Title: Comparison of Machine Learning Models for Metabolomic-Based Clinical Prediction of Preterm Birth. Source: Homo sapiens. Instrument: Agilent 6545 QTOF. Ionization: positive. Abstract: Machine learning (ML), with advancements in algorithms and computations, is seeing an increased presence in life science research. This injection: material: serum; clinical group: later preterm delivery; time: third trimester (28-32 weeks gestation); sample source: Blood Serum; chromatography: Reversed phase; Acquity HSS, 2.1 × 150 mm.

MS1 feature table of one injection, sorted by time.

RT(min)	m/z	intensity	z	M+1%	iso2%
10.62	493.312	1.1e3	1	31	-
10.62	351.249	8.5e2	-	-	-
10.62	473.328	4.3e2	-	-	-
10.63	475.305	2.6e3	2	41	-
10.63	449.285	1.5e3	1	23	-
10.63	361.234	1.0e3	-	-	-
10.63	399.198	6.5e2	-	-	-
10.63	405.259	1.3e3	1	23	-
10.63	236.164	1.2e3	-	-	-
10.63	317.208	1.1e3	-	-	-
10.64	335.182	2.5e3	1	19	-
10.64	179.082	5.5e2	-	-	-
10.65	399.249	1.1e3	-	-	-
10.65	262.143	9.0e2	-	-	-
10.65	421.231	2.9e3	1	19	-
10.65	277.179	2.5e3	1	20	-
10.66	178.580	1.6e3	-	-	-
10.66	199.093	9.9e2	-	-	-
10.67	335.218	2.0e3	1	22	-
10.67	91.007	1.3e3	-	-	-
10.67	184.886	4.4e2	-	-	-
10.68	472.827	7.9e2	-	-	-
10.69	464.313	5.8e2	-	-	-
10.69	78.999	5.7e2	-	-	-
10.70	283.223	1.3e3	-	-	-
10.70	693.474	1.3e3	1	35	-
10.70	567.887	5.3e2	2	60	-
10.70	81.520	5.2e2	-	-	-
10.71	85.941	4.4e2	-	-	-
10.72	570.365	1.6e3	2	50	-
10.72	327.249	1.0e3	-	-	-
10.74	453.292	2.1e3	-	-	-
10.74	371.275	9.2e2	-	-	-
10.75	92.006	5.2e2	-	-	-
10.75	101.070	4.4e2	-	-	-
10.76	397.197	5.5e2	-	-	-
10.76	331.187	2.1e3	1	23	-
10.76	450.814	7.1e2	-	-	-
10.76	311.197	4.4e2	-	-	-
10.77	453.793	1.1e3	2	41	-
10.77	354.262	5.1e2	-	-	-
10.79	335.124	1.2e3	-	-	-
10.80	548.352	1.6e3	-	-	-
10.80	367.186	1.3e3	-	-	-
10.80	281.171	1.0e3	-	-	-
10.80	117.960	4.3e2	-	-	-
10.80	567.348	6.8e2	-	-	-
10.81	223.987	6.1e2	-	-	-
10.81	665.425	4.9e2	2	70	-
10.83	548.853	8.8e2	-	-	-
10.83	295.166	6.8e2	-	-	-
10.83	351.249	6.2e2	-	-	-
10.85	409.197	2.3e3	1	25	-
10.85	508.374	4.7e2	-	-	-
10.85	545.874	5.8e2	-	-	-
10.86	126.965	4.6e2	-	-	-
10.88	431.279	1.5e3	2	49	-
10.88	128.951	4.3e2	-	-	-
10.89	402.262	7.0e2	-	-	-
10.89	649.447	8.7e2	1	38	-
10.89	314.304	7.2e2	-	-	-
10.90	354.262	7.4e2	-	-	-
10.90	460.268	5.0e2	-	-	-
10.90	331.186	2.0e3	1	15	-
10.90	518.367	1.1e3	-	-	-
10.90	140.068	8.2e2	-	-	-
10.90	341.127	6.3e2	-	-	-
10.90	343.223	5.4e2	-	-	-
10.91	643.412	5.5e2	-	-	-
10.91	298.130	7.6e2	-	-	-
10.91	319.223	6.7e2	-	-	-
10.91	239.131	6.4e2	-	-	-
10.91	839.568	5.1e2	-	-	-
10.91	90.976	4.7e2	-	-	-
10.91	517.274	4.6e2	-	-	-
10.92	369.127	8.9e2	-	-	-
10.92	313.213	4.7e2	-	-	-
10.93	280.160	1.1e3	-	-	-
10.94	57.069	4.6e2	-	-	-
10.96	411.092	2.6e3	1	34	19
10.96	409.197	2.3e3	1	23	-
10.96	526.339	1.4e3	2	71	-
10.96	523.861	5.9e2	-	-	-
10.96	182.961	5.5e2	-	-	-
10.96	200.083	6.8e2	-	-	-
10.96	363.110	5.6e2	-	-	-
10.97	205.085	6.6e2	-	-	-
10.98	179.570	5.6e2	-	-	-
11.00	621.398	6.2e2	2	68	-
11.01	591.405	5.2e2	-	-	-
11.02	309.205	5.1e2	-	-	-
11.02	354.263	1.4e3	-	-	-
11.02	795.541	6.0e2	-	-	-
11.03	353.207	8.2e2	-	-	-
11.04	547.379	7.0e2	-	-	-
11.05	409.265	9.0e2	2	44	-
11.05	504.827	8.5e2	-	-	-
11.06	156.890	4.5e2	-	-	-
11.07	503.353	1.1e3	1	31	-
11.07	501.848	6.1e2	-	-	-
11.08	327.228	9.3e2	-	-	-
11.08	331.222	8.3e2	-	-	-
11.08	605.421	4.4e2	-	-	-
11.09	459.327	1.5e3	-	-	-
11.09	599.386	7.3e2	-	-	-
11.10	504.325	1.4e3	-	-	-
11.10	416.305	5.6e2	-	-	-
11.10	502.350	4.6e2	-	-	-
11.11	415.301	2.2e3	-	-	-
11.12	599.887	4.6e2	-	-	-
11.13	371.275	2.7e3	1	23	-
11.13	186.583	6.9e2	-	-	-
11.18	751.515	5.8e2	-	-	-
11.19	225.910	4.8e2	-	-	-
11.20	479.835	4.3e2	-	-	-
11.20	201.975	1.3e3	-	-	-
11.20	297.239	7.5e2	-	-	-
11.20	228.232	4.7e2	-	-	-
11.20	85.941	4.3e2	-	-	-
11.21	482.814	6.2e2	-	-	-
11.22	361.176	1.9e3	-	-	-
11.23	482.313	1.3e3	1	23	-
11.26	577.372	7.3e2	2	68	-
11.27	349.176	1.8e3	1	23	-
11.27	391.186	8.6e2	1	31	-
11.30	439.187	1.3e3	-	-	-
11.30	441.183	4.8e2	-	-	-
11.31	385.167	4.5e2	-	-	-
11.31	211.111	6.0e2	-	-	-
11.32	460.299	9.8e2	2	61	-
11.33	509.306	5.5e2	-	-	-
11.34	361.176	1.8e3	1	24	-
11.36	555.359	6.8e2	2	65	-
11.37	184.886	4.3e2	-	-	-
11.40	203.971	5.8e2	-	-	-
11.42	78.999	4.7e2	-	-	-
11.44	313.213	2.5e3	1	22	-
11.44	327.228	1.6e3	-	-	-
11.46	350.304	5.7e2	-	-	-
11.49	533.346	6.4e2	-	-	-
11.50	353.172	6.5e2	-	-	-
11.50	325.213	5.5e2	-	-	-
11.52	315.228	6.0e2	-	-	-
11.52	517.370	4.3e2	-	-	-
11.53	233.190	5.4e2	-	-	-
11.54	438.286	5.5e2	-	-	-
11.59	101.070	4.7e2	-	-	-
11.60	512.502	2.3e3	1	30	-
11.60	325.197	7.1e2	-	-	-
11.62	511.333	6.0e2	-	-	-
11.65	105.953	9.6e2	-	-	-
11.68	228.232	5.9e2	-	-	-
11.69	376.317	5.1e2	-	-	-
11.69	549.338	5.5e2	-	-	-
11.69	517.369	5.1e2	-	-	-
11.70	311.218	9.1e2	-	-	-
11.71	473.343	7.3e2	-	-	-
11.74	429.317	7.5e2	-	-	-
11.74	489.320	5.4e2	-	-	-
11.76	297.239	1.8e3	1	17	-
11.76	315.228	1.3e3	-	-	-
11.76	341.265	1.2e3	-	-	-
11.76	385.291	9.4e2	-	-	-
11.78	199.169	1.7e3	-	-	-
11.78	332.278	1.5e3	1	22	-
11.78	111.116	1.3e3	-	-	-
11.82	336.310	5.6e2	-	-	-
11.84	313.233	9.1e2	-	-	-
11.84	359.150	6.7e2	-	-	-
11.91	140.068	4.3e2	-	-	-
11.92	335.150	2.1e3	1	21	40
11.92	279.230	4.7e2	-	-	-
11.92	466.533	2.1e3	1	33	-
11.92	391.175	4.7e2	-	-	-
11.93	473.286	6.4e2	-	-	-
11.94	88.076	4.3e2	-	-	-
11.99	355.280	9.8e2	-	-	-
11.99	311.254	2.2e3	1	17	-
11.99	378.356	5.0e2	-	-	-
12.02	374.301	6.1e2	-	-	-
12.02	509.379	4.8e2	-	-	-
12.02	489.353	7.6e2	-	-	-
12.03	460.362	2.7e3	1	26	-
12.03	140.068	7.5e2	-	-	-
12.04	459.268	2.0e3	-	-	-
12.04	326.161	8.0e2	-	-	-
12.04	90.976	6.3e2	-	-	-
12.04	475.300	4.7e2	-	-	-
12.04	533.379	5.1e2	-	-	-
12.05	226.950	8.5e2	-	-	-
12.05	507.291	5.1e2	-	-	-
12.06	485.111	2.2e3	1	41	24
12.06	531.381	4.3e2	-	-	-
12.07	508.187	1.2e3	1	44	26
12.08	480.548	4.5e2	-	-	-
12.09	103.955	2.1e3	-	-	-
12.20	329.247	2.5e3	1	25	-
12.20	460.268	1.4e3	1	31	-
12.20	453.153	4.7e2	-	-	-
12.20	373.210	1.7e3	1	25	-
12.20	441.201	6.3e2	-	-	-
12.20	536.575	4.8e2	-	-	-
12.24	352.177	2.0e3	1	24	44
12.24	123.091	1.4e3	-	-	-
12.24	311.149	9.0e2	-	-	-
12.26	111.020	6.2e2	-	-	-
12.29	118.122	1.1e3	-	-	-
12.30	101.070	4.3e2	-	-	-
12.31	124.087	1.3e3	-	-	-
12.31	117.959	4.3e2	-	-	-
12.31	142.991	4.5e2	-	-	-
12.32	520.580	1.0e3	-	-	-
12.33	490.351	1.5e3	-	-	-
12.35	508.580	1.3e3	1	35	-
12.35	365.159	8.5e2	-	-	-
12.35	489.353	6.1e2	-	-	-
12.35	431.149	4.7e2	-	-	-
12.36	140.068	7.3e2	-	-	-
12.36	687.387	4.4e2	-	-	-
12.36	305.246	2.6e3	1	22	-
12.36	429.153	1.2e3	-	-	-
12.36	349.210	1.1e3	1	28	-
12.37	535.395	6.2e2	-	-	-
12.38	412.319	5.6e2	-	-	-
12.39	381.203	5.9e2	-	-	-
12.40	101.964	6.6e2	-	-	-
12.41	185.988	4.8e2	-	-	-
12.41	141.983	4.4e2	-	-	-
12.41	115.964	1.0e3	-	-	-
12.41	84.945	4.5e2	-	-	-
12.42	186.980	2.6e3	-	-	-
12.42	99.968	1.7e3	-	-	-
12.42	140.995	1.3e3	-	-	-
12.42	85.941	8.2e2	-	-	-
12.42	576.330	6.7e2	-	-	-
12.42	282.278	4.3e2	-	-	-
12.43	284.909	1.4e3	-	-	-
12.43	145.954	1.3e3	-	-	-
12.43	139.987	1.2e3	-	-	-
12.43	126.967	1.0e3	-	-	-
12.43	100.956	1.3e3	-	-	-
12.43	637.303	8.1e2	1	35	-
12.44	286.905	5.5e2	-	-	-
12.44	142.991	5.3e2	-	-	-
12.44	188.978	4.3e2	-	-	-
12.46	548.393	4.4e2	-	-	-
12.47	525.315	8.2e2	1	38	-
12.48	140.068	1.4e3	-	-	-
12.48	341.159	1.1e3	-	-	-
12.48	559.394	9.1e2	-	-	-
12.48	568.564	8.1e2	-	-	-
12.48	507.364	5.6e2	-	-	-
12.48	775.362	5.2e2	-	-	-
12.48	343.220	5.0e2	-	-	-
12.48	437.091	4.7e2	-	-	-
12.48	263.236	4.4e2	-	-	-
12.48	463.338	2.0e3	1	23	-
12.48	226.950	1.5e3	-	-	-
12.48	90.976	1.0e3	-	-	-
12.48	513.353	1.0e3	-	-	-
12.48	353.265	9.3e2	-	-	-
12.48	325.209	8.8e2	-	-	-
12.48	485.320	7.7e2	-	-	-
12.48	461.322	6.0e2	-	-	-
12.48	515.368	5.0e2	-	-	-
12.48	509.320	4.8e2	-	-	-
12.49	405.153	1.7e3	1	22	37
12.49	557.378	1.6e3	1	35	-
12.49	489.353	1.3e3	1	29	-
12.49	707.375	9.9e2	1	45	43
12.49	281.246	8.7e2	-	-	-
12.49	425.135	8.3e2	-	-	-
12.49	561.410	7.4e2	-	-	-
12.49	511.335	6.9e2	-	-	-
12.49	393.197	6.4e2	-	-	-
12.49	473.141	5.4e2	-	-	-
12.49	441.295	4.5e2	-	-	-
12.49	184.888	4.4e2	-	-	-
12.49	437.192	1.2e3	1	29	-
12.50	487.337	1.2e3	1	32	-
12.50	509.380	2.5e3	1	26	-
12.50	531.362	9.4e2	-	-	-
12.52	303.153	4.4e2	-	-	-
12.53	381.203	9.8e2	-	-	-
12.53	383.199	5.1e2	-	-	-
12.53	524.602	1.1e3	-	-	-
12.57	477.354	7.2e2	-	-	-
12.57	101.964	6.2e2	-	-	-
12.57	142.991	4.9e2	-	-	-
12.58	548.611	9.4e2	-	-	-
12.59	286.905	6.8e2	-	-	-
12.59	84.945	4.4e2	-	-	-
12.59	245.879	7.8e2	-	-	-
12.59	141.983	4.9e2	-	-	-
12.61	613.181	6.9e2	-	-	-
12.61	114.956	8.3e2	-	-	-
12.62	549.614	4.5e2	-	-	-
12.65	640.213	2.3e3	-	-	-
12.65	243.884	2.1e3	-	-	-
12.65	537.615	5.1e2	-	-	-
12.66	612.181	1.9e3	-	-	-
12.66	284.910	1.4e3	-	-	-
12.69	536.611	1.0e3	-	-	-
12.69	611.183	2.6e3	-	-	-
12.69	641.212	8.6e2	1	42	-
12.73	487.338	4.6e2	-	-	-
12.75	296.293	6.1e2	-	-	-
12.84	502.387	4.6e2	-	-	-
12.85	552.634	1.1e3	-	-	-
12.89	469.387	1.6e3	1	31	-
12.89	521.418	5.9e2	-	-	-
12.93	582.205	1.3e3	1	46	-
12.94	514.445	1.1e3	-	-	-
12.94	584.487	8.8e2	-	-	-
12.94	559.129	9.2e2	1	49	-
12.95	605.375	6.5e2	-	-	-
12.95	535.333	6.3e2	-	-	-
12.96	537.411	2.3e3	1	26	-
12.96	559.394	1.3e3	1	33	-
12.96	541.384	1.1e3	1	38	-
12.96	591.384	6.1e2	-	-	-
12.96	543.399	6.0e2	-	-	-
12.96	451.136	5.4e2	-	-	-
12.96	535.395	4.6e2	-	-	-
12.96	90.976	2.5e3	-	-	-
12.96	489.353	2.0e3	1	30	-
12.96	659.375	9.1e2	-	-	-
12.96	511.335	7.8e2	-	-	-
12.96	519.400	4.3e2	-	-	-
12.97	401.135	1.6e3	1	30	-
12.97	437.192	1.4e3	1	25	-
12.97	449.141	1.4e3	-	-	-
12.97	493.325	8.5e2	1	38	-
12.97	675.378	5.5e2	-	-	-
12.97	441.295	4.9e2	-	-	-
12.97	633.467	4.7e2	-	-	-
12.97	607.390	2.7e3	1	30	-
12.97	586.502	1.4e3	1	34	-
12.97	301.210	7.7e2	-	-	-
12.98	279.229	5.4e2	-	-	-
12.98	515.369	2.4e3	1	31	-
12.98	537.350	7.7e2	-	-	-
12.99	158.963	2.1e3	-	-	-
12.99	727.363	5.0e2	-	-	-
13.00	140.068	1.2e3	-	-	-
13.00	539.367	5.4e2	-	-	-
13.00	422.180	4.9e2	-	-	-
13.00	517.128	7.8e2	-	-	-
13.01	107.966	1.1e3	-	-	-
13.01	243.941	1.1e3	-	-	-
13.01	517.383	6.8e2	-	-	-
13.02	294.938	5.7e2	-	-	-
13.02	461.282	4.5e2	-	-	-
13.02	354.192	6.8e2	-	-	-
13.05	313.165	5.1e2	-	-	-
13.06	514.444	1.2e3	1	35	-
13.06	85.941	4.3e2	-	-	-
13.07	284.909	4.6e2	-	-	-
13.07	639.214	1.0e3	-	-	-
13.08	429.403	5.5e2	-	-	-
13.08	126.967	4.8e2	-	-	-
13.11	407.168	9.5e2	-	-	-
13.11	90.976	1.0e3	-	-	-
13.11	557.378	6.3e2	-	-	-
13.11	489.353	4.7e2	-	-	-
13.11	475.155	4.3e2	-	-	-
13.12	382.204	2.0e3	-	-	-
13.12	513.351	2.0e3	1	26	-
13.12	535.395	1.4e3	1	33	-
13.12	615.457	8.9e2	-	-	-
13.12	617.473	8.1e2	1	37	-
13.12	589.442	7.7e2	1	36	-
13.12	607.391	1.4e3	1	31	-
13.12	140.068	1.1e3	-	-	-
13.12	463.374	5.6e2	-	-	-
13.12	535.333	5.2e2	-	-	-
13.12	711.406	4.6e2	-	-	-
13.13	341.177	6.7e2	-	-	-
13.13	340.185	4.5e2	-	-	-
13.14	558.471	4.5e2	-	-	-
13.15	383.206	6.5e2	-	-	-
13.15	339.182	1.9e3	-	-	-
13.16	381.211	1.2e3	-	-	-
13.33	122.096	5.6e2	-	-	-
13.33	409.234	4.9e2	-	-	-
13.40	563.426	4.6e2	-	-	-
13.47	409.234	2.0e3	1	23	35
13.53	515.368	4.3e2	-	-	-
13.55	111.020	4.3e2	-	-	-
13.65	337.103	5.2e2	-	-	-
13.69	365.135	1.4e3	-	-	-
13.76	244.884	5.3e2	-	-	-
13.78	430.912	5.0e2	-	-	-
13.84	286.906	1.2e3	-	-	-
13.87	285.911	4.9e2	-	-	-
13.90	284.910	2.6e3	-	-	-
13.90	100.112	4.4e2	-	-	-
13.91	245.879	1.4e3	-	-	-
13.97	656.224	5.8e2	-	-	-
13.98	634.149	6.8e2	1	64	-
